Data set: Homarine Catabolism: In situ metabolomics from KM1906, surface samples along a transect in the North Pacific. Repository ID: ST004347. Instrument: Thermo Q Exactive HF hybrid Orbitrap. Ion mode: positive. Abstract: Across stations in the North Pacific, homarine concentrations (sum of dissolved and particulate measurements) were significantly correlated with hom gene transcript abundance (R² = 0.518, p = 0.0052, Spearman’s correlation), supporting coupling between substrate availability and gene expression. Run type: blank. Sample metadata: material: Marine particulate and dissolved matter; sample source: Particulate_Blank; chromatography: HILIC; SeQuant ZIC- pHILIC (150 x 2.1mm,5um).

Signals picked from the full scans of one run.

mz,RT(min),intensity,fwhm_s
105.045,0.06,1.8e5,6
219.048,0.06,1.6e5,6
97.065,0.06,1.1e5,6
214.090,0.08,6.1e7,4
158.027,0.08,5.4e6,4
231.116,0.08,4.6e6,3
141.001,0.08,1.9e6,4
61.040,0.08,1.8e6,3
60.045,0.08,1.5e6,4
95.050,0.08,1.1e6,5
212.074,0.08,1.0e6,4
228.069,0.08,4.6e5,7
102.092,0.08,3.7e5,39
77.039,0.08,3.5e5,5
210.058,0.08,3.0e5,6
84.045,0.08,1.3e5,6
170.027,0.08,1.2e5,6
74.097,0.09,1.2e8,3
113.108,0.09,6.7e7,3
72.082,0.09,3.6e7,4
123.041,0.09,2.7e7,4
96.081,0.09,1.8e7,3
88.076,0.09,1.6e7,3
132.102,0.09,1.3e7,3
116.107,0.09,7.1e6,3
100.113,0.09,5.8e6,3
87.092,0.09,5.3e6,5
112.076,0.09,5.0e6,3
70.066,0.09,4.4e6,3
141.051,0.09,4.4e6,4
82.538,0.09,3.9e6,3
181.031,0.09,3.4e6,3
124.041,0.09,3.3e6,4
140.004,0.09,2.1e6,3
158.015,0.09,2.0e6,3
130.087,0.09,1.9e6,3
85.077,0.09,1.4e6,6
224.037,0.09,1.3e6,4
225.021,0.09,1.3e6,3
155.982,0.09,1.0e6,3
101.026,0.09,9.7e5,4
86.061,0.09,9.3e5,4
183.029,0.09,9.1e5,3
182.032,0.09,8.5e5,3
94.066,0.09,8.5e5,4
90.092,0.09,7.5e5,3
144.138,0.09,7.0e5,3
259.148,0.09,6.7e5,4
142.052,0.09,6.5e5,3
80.050,0.09,5.6e5,4
142.002,0.09,5.5e5,5
94.546,0.09,5.5e5,4
71.030,0.09,4.8e5,3
160.013,0.09,4.6e5,6
159.016,0.09,4.5e5,3
126.021,0.09,3.5e5,4
122.097,0.09,2.8e5,3
182.024,0.09,2.8e5,3
73.533,0.09,2.8e5,3
143.004,0.09,1.9e5,5
123.484,0.09,1.6e5,4
84.081,0.09,1.5e5,3
81.071,0.09,1.2e5,7
164.067,0.11,5.0e6,4
94.046,0.11,4.0e6,4
131.118,0.11,3.1e6,6
102.128,0.11,2.0e6,4
139.018,0.11,1.1e6,4
95.044,0.11,5.9e5,4
165.068,0.11,4.9e5,4
93.022,0.11,4.7e5,13
142.123,0.11,4.1e5,3
438.193,0.11,3.9e5,3
94.547,0.11,2.8e5,4
434.162,0.11,2.1e5,3
117.139,0.11,1.6e5,4
397.166,0.12,7.2e5,10
89.108,0.14,4.7e5,33
383.400,0.14,4.7e5,5
286.117,0.14,3.0e5,48
241.060,0.14,1.7e5,89
423.157,0.14,1.1e5,7
324.077,0.15,1.2e6,20
339.265,0.15,5.4e5,90
369.135,0.15,3.2e5,21
95.019,0.15,1.3e5,20
257.153,0.15,1.2e5,13
520.356,0.17,2.9e5,19
363.088,0.17,1.6e5,13
365.104,0.17,1.5e5,7
431.385,0.17,1.4e5,130
194.085,0.20,4.9e5,67
100.076,0.23,6.0e5,32
382.130,0.23,1.7e5,53
112.062,0.23,1.6e5,15
354.099,0.24,1.4e5,367
119.069,0.24,1.4e5,64
288.113,0.26,1.1e5,45
309.041,0.31,7.4e5,520
269.035,0.34,1.1e6,90
